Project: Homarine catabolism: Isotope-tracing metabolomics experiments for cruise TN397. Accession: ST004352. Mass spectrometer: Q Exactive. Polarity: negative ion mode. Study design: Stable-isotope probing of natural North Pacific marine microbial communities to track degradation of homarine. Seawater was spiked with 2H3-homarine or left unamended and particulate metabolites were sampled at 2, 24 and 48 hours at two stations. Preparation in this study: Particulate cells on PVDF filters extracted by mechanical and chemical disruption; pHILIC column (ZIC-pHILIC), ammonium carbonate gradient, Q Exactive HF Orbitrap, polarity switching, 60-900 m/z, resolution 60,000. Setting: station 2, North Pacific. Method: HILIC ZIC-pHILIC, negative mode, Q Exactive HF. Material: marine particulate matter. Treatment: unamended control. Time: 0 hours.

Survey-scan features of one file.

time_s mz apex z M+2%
365 176.0935 6.7e4 - -
365 115.0057 6.5e4 - -
365 223.0736 6.3e4 - -
365 119.0434 5.7e4 - -
365 214.0386 5.3e4 - -
366 159.0304 6.3e4 - -
366 217.0838 4.7e4 - -
367 336.3277 6.5e4 - -
367 100.0029 6.0e4 - -
368 61.0174 4.8e5 - -
369 77.9685 6.0e4 - -
369 222.9698 5.2e4 - -
369 96.0193 4.8e4 - -
371 91.0389 4.5e5 - -
371 93.0196 5.8e4 - -
371 116.9334 4.8e4 - -
372 61.0361 1.2e5 - -
373 68.0242 7.3e4 - -
373 117.0195 5.7e4 - -
373 141.0661 4.5e4 - -
373 221.1545 6.0e4 - -
373 78.9177 5.6e4 - -
373 82.9598 5.1e4 - -
373 187.0983 4.4e4 - -
374 115.0754 2.9e5 - -
374 213.0735 8.6e4 - -
374 83.0433 7.6e4 - -
375 152.0015 1.8e5 - -
375 139.9372 6.0e4 - -
376 98.9657 2.5e5 - -
377 136.0395 4.4e5 - -
377 154.0865 1.0e5 - -
377 159.0767 9.2e4 - -
377 154.9466 6.6e4 - -
379 78.9657 5.2e4 - -
380 172.0067 2.0e5 - -
381 108.0192 4.8e5 - -
381 179.0568 2.4e5 - -
381 190.0729 2.2e5 - -
381 200.0938 2.1e5 - -
381 158.0465 1.9e5 - -
381 112.0396 1.8e5 - -
381 204.0886 1.7e5 - -
381 151.0617 1.7e5 - -
381 139.0504 1.5e5 - -
381 178.0727 1.4e5 - -
381 115.0502 1.1e5 - -
381 126.0662 1.1e5 - -
381 154.0614 1.1e5 - -
381 239.1060 1.1e5 - -
381 205.0728 9.2e4 - -
381 123.0301 6.6e4 - -
381 227.1049 6.6e4 - -
381 124.0587 4.8e4 - -
382 199.1700 5.6e4 - -
384 137.0457 9.6e4 - -
384 129.0548 5.7e4 - -
384 98.9657 2.6e5 - -
385 89.0233 3.7e5 - -
386 96.9763 3.4e5 - -
386 214.0810 1.1e5 - -
387 237.0891 4.9e4 - -
387 114.0550 4.9e4 - -
388 175.0619 3.8e5 - -
388 61.0011 3.7e5 - -
388 160.0621 2.7e5 - -
388 133.0398 2.5e5 - -
388 225.0891 1.8e5 - -
388 216.0889 1.7e5 - -
388 213.0891 1.4e5 - -
388 117.0197 1.4e5 - -
388 185.0826 1.2e5 - -
388 149.0825 1.0e5 - -
388 137.0711 8.4e4 - -
388 229.0845 8.3e4 - -
388 139.0616 8.3e4 - -
388 178.0729 8.1e4 - -
388 96.0444 7.3e4 - -
388 119.0434 6.0e4 - -
388 108.0444 5.5e4 - -
388 132.0193 4.8e4 - -
389 103.0291 6.6e4 - -
389 141.0296 5.4e4 - -
389 226.9235 5.3e4 - -
389 159.0304 4.5e4 - -
390 243.0623 1.9e5 - -
390 154.9466 8.0e4 - -
391 109.9409 5.0e4 - -
395 172.9573 2.6e5 - -
395 157.0114 5.3e4 - -
396 293.1764 8.1e4 - -
397 96.9687 5.5e5 - -
397 61.0099 5.3e4 - -
397 336.3276 4.5e4 - -
397 77.9685 4.3e4 - -
398 72.0079 9.7e4 - -
398 306.0583 8.4e4 - -
398 80.0106 5.0e4 - -
398 131.0088 4.5e4 - -
400 158.0465 5.7e5 - -
400 133.0398 5.7e5 - -
400 112.0505 5.5e5 - -
400 161.0826 5.5e5 - -
400 84.0192 5.4e5 - -
400 98.0236 5.4e5 - -
400 135.0555 5.1e5 - -
400 111.0189 5.1e5 - -
400 117.0196 5.0e5 - -
400 184.0623 4.9e5 - -
400 190.0729 4.8e5 - -
400 174.0779 4.8e5 - -
400 61.0010 4.8e5 - -
400 104.0243 4.7e5 - -
400 125.0347 4.6e5 - -
400 162.0778 4.6e5 - -
400 139.0504 4.5e5 - -
400 116.0244 4.5e5 - -
400 187.0621 4.4e5 - -
400 198.0781 4.3e5 - -
400 204.0887 4.2e5 - -
400 146.0351 4.2e5 - -
400 165.0775 4.1e5 - -
400 113.0346 4.1e5 - -
400 98.0349 4.1e5 - -
400 152.0457 3.9e5 - -
400 216.0889 3.9e5 - -
400 137.0459 3.8e5 - -
400 151.0617 3.8e5 - -
400 137.0348 3.8e5 - -
400 160.0508 3.8e5 - -
400 149.0825 3.8e5 - -
400 127.0503 3.7e5 - -
400 173.0462 3.7e5 - -
400 213.0889 3.7e5 - -
400 89.0134 3.6e5 - -
400 191.0934 3.5e5 - -
400 164.0458 3.5e5 - -
400 140.0456 3.5e5 - -
400 201.0777 3.4e5 - -
400 80.0242 3.4e5 - -
400 138.0300 3.4e5 - -
400 185.0829 3.2e5 - -
400 122.0713 3.2e5 - -
400 174.0666 3.1e5 - -
400 123.0666 3.1e5 - -
400 188.0936 3.0e5 - -
400 139.0616 3.0e5 - -
400 119.0604 2.9e5 - -
400 228.0889 2.8e5 - -
400 164.0823 2.8e5 - -
400 203.0934 2.7e5 - -
400 115.0502 2.7e5 - -
400 201.0889 2.7e5 - -
400 108.0322 2.5e5 - -
400 176.0822 2.5e5 - -
400 210.0783 2.5e5 - -
400 199.0734 2.4e5 - -
400 150.0300 2.4e5 - -
400 143.0355 2.4e5 - -
400 188.0574 2.3e5 - -
400 93.0447 2.3e5 - -
400 180.0772 2.2e5 - -
400 193.0727 2.2e5 - -
400 95.0603 2.1e5 - -
400 93.0196 2.1e5 - -
400 96.0080 2.1e5 - -
400 99.0553 2.0e5 - -
400 243.0999 1.9e5 - -
400 146.0462 1.9e5 - -
400 117.0448 1.8e5 - -
400 155.0356 1.7e5 - -
400 200.0573 1.7e5 - -
400 191.0569 1.7e5 - -
400 158.0715 1.7e5 - -
400 164.0569 1.7e5 - -
400 110.0237 1.7e5 - -
400 125.0710 1.6e5 - -
400 211.0735 1.6e5 - -
400 156.0559 1.6e5 - -
400 142.0402 1.6e5 - -
400 196.0625 1.6e5 - -
400 187.0734 1.5e5 - -
400 170.0467 1.5e5 - -
400 169.0515 1.5e5 - -
400 158.0353 1.5e5 - -
400 85.0395 1.4e5 - -
400 183.0670 1.4e5 - -
400 237.0893 1.4e5 - -
400 189.0888 1.4e5 - -
400 101.0345 1.3e5 - -
400 165.0409 1.2e5 - -
400 100.0029 1.2e5 - -
400 72.9919 1.1e5 - -
400 115.0139 6.9e4 - -
400 85.0031 6.9e4 - -
402 78.9656 5.5e4 - -
403 96.9687 5.4e5 - -
404 87.0188 8.3e4 - -
404 140.9852 5.8e4 - -
404 88.9869 5.7e4 - -
405 228.0697 5.6e4 - -
405 74.9926 5.3e4 - -
406 176.0572 5.1e4 - -
407 61.0270 9.9e4 - -
408 107.0369 1.2e5 - -
408 117.0197 8.8e4 - -
408 126.0299 6.1e4 - -
408 235.9535 4.9e4 - -
409 61.0048 8.9e4 - -
409 82.9598 7.0e4 - -
409 248.7662 4.8e4 - -
410 139.9371 6.3e4 - -
411 194.9055 7.6e4 - -
412 110.0713 4.7e4 - -
413 302.0008 7.3e4 - -
414 89.0233 3.0e5 - -
415 61.0270 1.0e5 - -
415 226.9201 4.9e4 - -
415 78.9177 4.2e4 - -
417 159.0291 2.8e5 - -
417 115.0390 1.1e5 - -
417 336.0796 1.0e5 - -
417 272.9723 7.1e4 - -
417 193.0726 4.6e4 - -
418 79.9562 2.9e5 - -
418 106.9797 2.4e5 - -
418 125.9898 1.6e5 - -
418 471.9437 9.4e4 - -
418 61.0053 6.1e4 - -
419 130.0864 5.6e5 - -
419 298.9569 1.1e5 - -
419 61.0361 1.1e5 - -
420 61.0175 4.4e5 - -
420 129.0184 6.3e4 - -
420 238.1276 5.6e4 - -
421 189.0886 5.0e4 - -
422 157.0114 5.7e4 - -
422 131.0898 4.7e4 - -
423 76.9688 5.3e5 - -
423 213.0735 9.0e4 - -
423 151.0392 4.4e4 - -
424 214.0805 1.1e5 - -
424 302.0008 7.4e4 - -
424 171.1383 7.3e4 - -
424 339.1234 7.0e4 - -
424 129.0548 5.9e4 - -
425 135.0302 2.5e5 - -
425 199.1700 5.7e4 - -
425 248.7655 4.6e4 - -
426 175.0619 5.5e5 - -
426 135.0667 5.3e5 - -
426 108.0556 4.5e5 - -
426 160.0621 4.1e5 - -
426 138.0664 4.0e5 - -
426 177.0776 4.0e5 - -
426 186.0779 3.8e5 - -
426 149.0460 3.8e5 - -
426 173.0826 3.5e5 - -
426 225.0892 3.4e5 - -
426 134.0714 3.3e5 - -
426 162.0665 3.2e5 - -
426 172.0622 3.0e5 - -
426 179.0568 2.9e5 - -
426 202.0731 2.9e5 - -
426 200.0939 2.6e5 - -
426 162.0778 2.4e5 - -
426 112.0397 2.3e5 - -
426 178.0616 2.2e5 - -
426 135.0554 2.1e5 - -
426 216.0889 2.1e5 - -
426 191.0933 2.0e5 - -
426 174.0779 2.0e5 - -
426 133.0398 1.9e5 - -
426 184.0622 1.9e5 - -
426 137.0459 1.8e5 - -
426 98.0348 1.7e5 - -
426 165.0774 1.7e5 - -
426 151.0617 1.7e5 - -
426 160.0509 1.7e5 - -
426 146.0351 1.6e5 - -
426 138.0300 1.6e5 - -
426 154.0614 1.5e5 - -
426 112.0505 1.5e5 - -
426 109.0508 1.5e5 - -
426 120.0192 1.5e5 - -
426 123.0666 1.4e5 - -
426 164.0822 1.4e5 - -
426 119.0479 1.4e5 - -
426 199.0735 1.3e5 - -
426 139.0504 1.3e5 - -
426 204.0886 1.3e5 - -
426 115.0502 1.2e5 - -
426 99.0553 1.2e5 - -
426 188.0575 1.2e5 - -
426 151.0504 1.1e5 - -
426 213.0887 1.1e5 - -
426 117.0195 1.1e5 - -
426 122.0713 1.0e5 - -
426 150.0301 1.0e5 - -
426 123.0190 1.0e5 - -
426 143.0354 8.8e4 - -
426 93.0447 8.7e4 - -
426 191.0567 8.6e4 - -
426 108.0322 8.4e4 - -
426 146.0463 8.1e4 - -
426 203.0933 7.9e4 - -
426 230.1046 7.9e4 - -
426 239.1059 7.8e4 - -
426 126.0299 7.5e4 - -
426 174.0667 7.2e4 - -
426 187.0732 5.5e4 - -
426 116.0343 5.4e4 - -
427 150.0164 8.3e4 - -
427 148.0430 9.0e4 - -
427 98.9548 5.5e4 - -
428 109.0048 9.2e4 - -
429 79.0289 6.8e4 - -
430 239.1399 6.9e4 - -
430 154.9465 5.6e4 - -
432 93.0197 4.8e4 - -
433 139.0157 4.5e5 - -
433 134.8937 4.9e4 - -
433 80.0106 4.8e4 - -
434 122.0349 3.6e5 - -
434 107.0369 1.2e5 - -
434 201.0777 6.4e4 - -
435 107.0433 5.6e5 - -
435 82.0287 5.5e5 - -
435 66.0085 4.4e5 - -
435 131.0354 4.1e5 - -
435 65.9974 3.1e5 - -
435 108.0192 2.8e5 - -
435 125.0346 1.8e5 - -
435 89.0134 1.7e5 - -
435 144.0558 1.7e5 - -
435 76.0028 1.6e5 - -
435 112.0506 9.1e4 - -
435 190.0729 9.1e4 - -
435 94.0035 8.1e4 - -
435 150.0301 8.0e4 - -
435 213.0892 6.6e4 - -
435 117.0448 6.3e4 - -
435 85.0031 6.2e4 - -
435 204.0885 5.5e4 - -
435 112.0141 5.0e4 - -
435 149.0824 4.7e4 - -
435 115.0138 4.5e4 - -
436 96.0192 6.5e4 - -
437 61.0270 1.1e5 - -
437 109.0049 9.2e4 - -
437 78.9657 5.4e4 - -
437 293.1763 4.9e4 - -
438 114.9352 6.9e4 - -
439 151.0617 6.5e4 - -
442 336.0798 7.3e4 - -
443 68.0242 6.9e4 - -
445 61.0012 4.1e5 - -
445 97.0396 2.4e5 - -
445 115.0290 7.1e4 - -
445 228.0698 6.1e4 - -
445 237.0894 4.5e4 - -
447 122.9747 5.8e4 - -
447 221.1545 4.4e4 - -
449 168.0494 1.5e5 - -
449 61.0271 1.0e5 - -
449 77.9685 6.9e4 - -
450 162.0413 2.7e5 - -
450 93.0447 5.6e4 - -
451 114.9352 6.5e4 - -
452 146.0453 7.4e4 - -
453 214.0811 8.0e4 - -
453 191.0932 5.1e4 - -
454 99.0189 2.3e5 - -
454 95.0603 7.3e4 - -
454 213.0889 6.5e4 - -
454 115.0502 6.3e4 - -
454 82.9598 6.2e4 - -
454 293.1762 6.2e4 - -
454 110.0236 5.2e4 - -
456 302.0007 1.3e5 - -
456 156.0559 6.7e4 - -
456 174.0666 5.9e4 - -
457 155.0818 1.3e5 - -
457 188.0573 7.0e4 - -
457 154.9466 7.0e4 - -
457 129.0377 4.6e5 - -
457 61.0268 1.0e5 - -
457 151.0616 7.6e4 - -
457 210.0784 6.8e4 - -
457 80.0106 6.4e4 - -
457 239.1130 5.0e4 - -
457 228.0888 4.9e4 - -
457 139.9371 4.3e4 - -
458 107.0433 4.9e5 - -
458 198.0780 1.3e5 - -
458 194.9055 6.1e4 - -
458 203.0933 5.8e4 - -
458 142.0401 5.6e4 - -
458 93.0195 5.5e4 - -
458 193.0725 4.9e4 - -
